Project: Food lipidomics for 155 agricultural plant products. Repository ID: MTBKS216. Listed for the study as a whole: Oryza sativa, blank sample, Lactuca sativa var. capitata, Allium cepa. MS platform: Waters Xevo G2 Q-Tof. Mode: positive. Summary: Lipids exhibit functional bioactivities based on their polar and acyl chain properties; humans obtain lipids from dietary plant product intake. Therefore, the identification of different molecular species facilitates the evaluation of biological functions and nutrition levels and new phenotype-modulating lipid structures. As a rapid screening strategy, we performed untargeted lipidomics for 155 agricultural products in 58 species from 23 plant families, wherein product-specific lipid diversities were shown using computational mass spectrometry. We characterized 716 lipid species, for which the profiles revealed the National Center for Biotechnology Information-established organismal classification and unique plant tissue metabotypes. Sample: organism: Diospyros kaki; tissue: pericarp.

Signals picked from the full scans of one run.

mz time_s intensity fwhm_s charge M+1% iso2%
765.658 586 4.5e2 2 - - -
450.357 586 4.0e2 2 - - -
880.817 586 3.5e2 2 - - -
1007.825 587 6.1e2 1 - - -
149.926 587 5.6e2 3 - - -
139.121 587 4.0e2 3 - - -
1049.835 587 8.2e2 3 - - -
1076.876 587 4.4e2 1 - - -
1061.920 587 3.7e2 2 - - -
409.394 587 3.3e2 2 - - -
190.961 587 9.7e2 6 - - -
1003.797 587 7.2e2 4 - - -
128.104 587 5.7e2 3 - - -
906.848 588 6.7e2 5 - - -
977.770 588 6.1e2 2 - - -
171.148 588 5.6e2 3 - - -
190.956 588 5.2e2 2 - - -
301.215 588 4.3e2 6 - - -
279.162 588 3.5e2 4 - - -
778.615 588 6.6e2 2 1 42 -
761.622 588 5.2e2 1 - - -
125.110 588 4.7e2 1 - - -
880.831 588 3.4e2 2 - - -
149.930 588 1.0e3 3 - - -
1022.820 588 4.7e2 2 - - -
1064.884 588 4.6e2 2 - - -
391.318 588 4.2e2 2 - - -
129.102 588 3.6e2 7 - - -
1029.824 589 4.9e2 2 - - -
765.642 589 3.4e2 2 - - -
392.281 589 3.8e2 4 - - -
778.638 589 5.7e2 2 - - -
427.367 589 4.0e2 3 - - -
199.169 589 3.9e2 4 - - -
1033.867 589 3.3e2 1 - - -
1018.871 590 4.6e2 1 - - -
1057.859 590 4.6e2 1 - - -
1016.816 590 3.4e2 4 - - -
111.091 590 5.9e2 3 - - -
1021.821 590 5.3e2 2 - - -
128.106 590 4.9e2 4 - - -
1049.868 590 4.4e2 4 - - -
241.208 590 3.8e2 2 - - -
1029.811 590 3.6e2 2 - - -
139.125 590 3.5e2 1 - - -
1020.862 591 9.3e2 2 - - -
1033.832 591 3.8e2 2 - - -
188.957 591 7.2e2 6 - - -
1032.851 592 1.0e3 3 - - -
147.929 592 7.4e2 3 - - -
427.384 592 4.6e2 2 - - -
1022.874 592 3.6e2 2 - - -
832.807 592 7.1e2 4 - - -
738.722 592 3.2e2 3 - - -
696.656 592 6.0e2 5 1 52 -
1221.043 592 4.9e2 2 1 57 -
761.613 592 4.4e2 2 - - -
1020.823 592 3.7e2 2 - - -
279.160 592 3.2e2 2 - - -
190.957 593 9.6e2 6 - - -
183.151 593 5.0e2 3 - - -
1016.828 593 3.4e2 3 - - -
1018.835 593 4.5e2 3 - - -
338.341 593 3.7e2 1 - - -
932.858 593 3.6e2 3 - - -
806.801 593 3.3e2 2 - - -
128.111 593 7.2e2 1 - - -
776.671 593 4.1e2 2 - - -
697.674 594 8.0e2 2 - - -
776.648 594 7.3e2 4 - - -
142.123 594 4.7e2 3 - - -
778.609 594 4.3e2 2 - - -
759.606 594 3.5e2 3 - - -
1222.042 594 3.3e2 3 - - -
859.825 594 1.0e3 4 - - -
696.667 594 9.5e2 4 - - -
833.823 594 3.7e2 2 - - -
1032.875 594 9.1e2 2 - - -
188.960 594 8.5e2 3 - - -
155.118 594 3.9e2 3 - - -
1063.881 595 7.4e2 3 - - -
1500.409 595 6.4e2 2 1 34 23
1017.829 595 8.6e2 5 - - -
139.123 595 4.6e2 3 - - -
1049.825 595 4.2e2 2 - - -
1058.858 595 4.1e2 3 - - -
860.823 595 3.6e2 2 - - -
1021.825 595 6.2e2 3 1 70 -
776.626 595 9.8e2 2 - - -
778.618 595 6.7e2 2 - - -
301.217 595 6.4e2 2 - - -
977.783 595 4.8e2 3 1 55 -
427.398 595 4.4e2 1 - - -
894.832 595 3.4e2 3 - - -
155.120 595 3.2e2 1 - - -
1049.864 596 4.7e2 2 - - -
1500.387 596 3.4e2 3 1 64 -
1078.893 596 1.0e3 7 - - -
977.806 596 4.9e2 3 - - -
791.684 596 4.3e2 1 - - -
199.169 596 4.1e2 2 - - -
988.821 596 4.3e2 2 - - -
779.631 596 3.6e2 3 - - -
188.956 596 8.4e2 6 - - -
1077.865 596 6.8e2 2 - - -
1008.839 596 6.7e2 6 - - -
779.645 596 4.6e2 2 - - -
987.794 596 3.9e2 2 - - -
900.836 597 5.0e2 3 - - -
111.093 597 4.4e2 2 - - -
764.660 597 4.0e2 1 - - -
792.687 597 3.8e2 3 - - -
207.159 597 3.5e2 3 - - -
1063.907 597 5.3e2 3 - - -
1221.057 597 3.4e2 2 - - -
789.653 597 1.0e3 3 - - -
151.123 597 5.6e2 3 - - -
1064.890 597 5.5e2 2 - - -
696.666 597 5.5e2 2 - - -
759.614 597 4.4e2 3 - - -
1500.427 597 3.7e2 1 - - -
1077.896 597 9.1e2 4 - - -
788.652 597 8.2e2 6 - - -
1063.857 597 4.8e2 2 - - -
859.809 598 9.8e2 5 - - -
1029.815 598 4.5e2 3 - - -
791.668 598 4.2e2 2 1 60 -
171.153 598 3.7e2 7 - - -
1065.897 598 4.2e2 2 - - -
167.032 598 3.6e2 3 - - -
790.651 599 8.0e2 1 - - -
1003.813 599 7.5e2 2 - - -
188.960 599 7.0e2 6 - - -
169.133 599 1.0e3 12 - - -
1058.877 599 5.1e2 2 1 49 -
427.378 599 5.1e2 6 - - -
397.386 599 4.6e2 2 - - -
760.607 599 4.6e2 4 - - -
1057.874 600 6.7e2 2 - - -
761.645 600 3.4e2 2 - - -
910.811 600 3.6e2 4 - - -
763.649 600 8.5e2 3 - - -
1018.855 600 6.7e2 3 1 36 -
209.077 600 5.5e2 2 - - -
279.158 600 4.4e2 3 - - -
392.292 600 3.9e2 2 - - -
759.596 600 3.7e2 2 - - -
1077.881 601 9.0e2 1 - - -
128.107 601 6.5e2 6 - - -
1063.880 601 5.5e2 4 - - -
1078.908 601 5.4e2 2 - - -
1008.824 601 5.2e2 1 - - -
804.643 601 4.4e2 4 - - -
147.932 601 9.4e2 6 - - -
427.370 601 5.9e2 3 - - -
1057.850 601 5.8e2 1 - - -
114.088 601 4.1e2 3 - - -
301.219 601 3.7e2 2 - - -
158.154 601 3.5e2 4 - - -
170.133 601 6.4e2 5 - - -
779.630 601 6.0e2 4 - - -
151.123 601 4.3e2 6 - - -
391.323 601 4.3e2 2 - - -
128.110 602 5.7e2 4 - - -
1016.821 602 4.1e2 4 - - -
1090.913 602 3.8e2 2 - - -
1078.858 602 3.5e2 4 - - -
156.135 602 3.2e2 2 - - -
183.152 602 4.0e2 4 - - -
688.498 602 3.2e2 2 - - -
1064.853 602 4.3e2 2 - - -
1043.827 603 3.8e2 6 - - -
190.956 603 8.7e2 6 - - -
149.021 603 7.4e2 6 - - -
1003.804 603 4.1e2 2 - - -
129.103 603 5.7e2 2 - - -
170.154 603 4.1e2 3 - - -
761.616 604 5.4e2 1 - - -
788.653 604 7.3e2 3 - - -
171.147 605 5.3e2 6 - - -
301.215 605 3.7e2 9 - - -
1034.871 605 5.9e2 5 - - -
170.129 606 8.9e2 10 - - -
156.141 606 3.8e2 5 - - -
788.638 607 4.1e2 4 - - -
1077.857 608 4.0e2 5 - - -
779.609 608 3.5e2 6 - - -
199.168 608 3.6e2 8 - - -
1050.858 608 3.4e2 3 - - -
789.654 609 5.1e2 2 - - -
761.627 609 4.2e2 8 - - -
1057.840 609 7.7e2 6 - - -
1064.895 609 4.8e2 4 - - -
392.282 609 3.3e2 4 - - -
987.819 610 9.1e2 7 - - -
816.668 610 8.0e2 5 - - -
237.180 610 4.8e2 3 - - -
391.318 610 4.2e2 4 - - -
884.842 610 7.4e2 4 1 46 -
219.176 610 3.6e2 2 - - -
